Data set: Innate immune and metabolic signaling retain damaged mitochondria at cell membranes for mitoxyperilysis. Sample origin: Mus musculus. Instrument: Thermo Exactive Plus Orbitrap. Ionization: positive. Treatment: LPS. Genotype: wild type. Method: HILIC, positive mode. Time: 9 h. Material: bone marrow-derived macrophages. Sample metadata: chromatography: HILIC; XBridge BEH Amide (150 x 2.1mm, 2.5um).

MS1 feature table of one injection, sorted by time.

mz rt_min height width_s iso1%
192.0654 14.43 3.8e5 14 -
154.0836 14.43 3.6e5 11 -
302.1491 14.43 3.5e5 11 -
828.9323 14.43 3.4e5 11 -
262.0268 14.43 2.9e5 9 -
221.0005 14.43 2.4e5 11 -
186.0759 14.47 3.5e6 11 7
248.0421 14.47 3.2e6 11 10
292.1018 14.47 2.5e6 11 11
786.8865 14.47 1.9e6 9 -
172.9562 14.47 1.8e6 53 -
155.9741 14.47 1.5e6 65 -
126.0549 14.47 1.1e6 14 -
678.9004 14.47 1.0e6 9 57
750.9211 14.47 9.4e5 11 -
110.0199 14.47 8.1e5 42 -
168.0653 14.47 7.5e5 14 -
266.1084 14.47 7.3e5 9 -
174.9532 14.47 6.9e5 39 -
85.0284 14.47 6.8e5 11 -
132.0619 14.47 6.6e5 11 -
369.1507 14.47 5.8e5 11 -
81.0447 14.47 5.2e5 9 -
269.0167 14.47 5.1e5 14 -
157.9745 14.47 5.0e5 60 -
294.2266 14.47 4.4e5 9 -
86.0750 14.47 4.2e5 11 -
779.4033 14.47 4.0e5 9 -
253.0281 14.47 3.7e5 32 -
329.1585 14.47 3.5e5 63 -
289.0684 14.47 3.1e5 14 -
140.0017 14.47 2.9e5 51 -
127.0388 14.47 2.9e5 11 -
270.0740 14.47 2.9e5 11 -
240.0080 14.47 2.8e5 14 -
182.0670 14.47 2.8e5 23 -
84.0443 14.47 2.8e5 21 -
117.1022 14.47 2.7e5 9 -
80.0494 14.47 2.7e5 25 -
121.0283 14.47 2.6e5 14 -
149.9403 14.47 2.5e5 60 -
154.9901 14.47 2.4e5 42 -
95.0239 14.47 2.3e5 16 -
84.9112 14.50 1.4e6 9 -
113.0474 14.50 6.2e5 23 -
245.0763 14.50 3.9e5 9 -
131.9297 14.54 1.7e6 58 -
282.0479 14.54 1.1e6 7 -
98.5119 14.58 1.2e6 58 -
79.9896 14.58 5.3e5 21 -
133.9267 14.58 4.9e5 53 -
133.9300 14.58 4.6e5 53 -
116.8917 14.62 2.9e5 12 -
238.7678 14.62 2.8e5 19 -
316.6947 14.62 2.3e5 14 -
796.7816 14.66 2.2e6 10 -
775.8519 14.66 2.0e6 10 -
798.7787 14.66 1.9e6 10 -
410.6222 14.66 1.8e6 10 -
486.5523 14.66 1.8e6 10 -
484.5551 14.66 1.7e6 10 -
777.8491 14.66 1.7e6 12 -
340.6845 14.66 1.7e6 10 -
412.6195 14.66 1.7e6 10 -
773.8548 14.66 1.6e6 10 -
794.7843 14.66 1.6e6 10 -
817.7113 14.66 1.6e6 10 -
819.7084 14.66 1.5e6 10 -
400.8373 14.66 1.4e6 12 -
402.8344 14.66 1.1e6 10 -
815.7141 14.66 1.1e6 10 -
800.7759 14.66 1.1e6 10 -
779.8463 14.66 1.1e6 10 -
838.6393 14.66 1.0e6 10 -
383.9022 14.66 1.0e6 14 -
560.4843 14.66 1.0e6 10 -
488.5497 14.66 1.0e6 10 -
408.6250 14.66 9.8e5 10 -
821.7054 14.66 9.5e5 10 -
840.6364 14.66 9.4e5 10 -
771.8576 14.66 8.1e5 10 -
562.4816 14.66 7.8e5 10 -
558.4870 14.66 7.8e5 10 -
792.7873 14.66 7.7e5 10 -
414.6170 14.66 7.4e5 10 -
197.0006 14.66 6.9e5 65 -
266.7524 14.66 6.9e5 10 -
836.6419 14.66 6.3e5 10 -
482.5577 14.66 6.1e5 10 -
859.5691 14.66 6.0e5 10 -
388.6294 14.66 6.0e5 14 -
398.8402 14.66 5.9e5 10 -
464.5597 14.66 5.8e5 12 -
421.7667 14.66 5.5e5 10 -
462.5624 14.66 5.2e5 12 -
190.8232 14.66 5.1e5 10 -
634.4162 14.66 5.1e5 10 -
781.8434 14.66 5.1e5 10 -
404.8317 14.66 5.0e5 10 -
636.4137 14.66 4.8e5 10 -
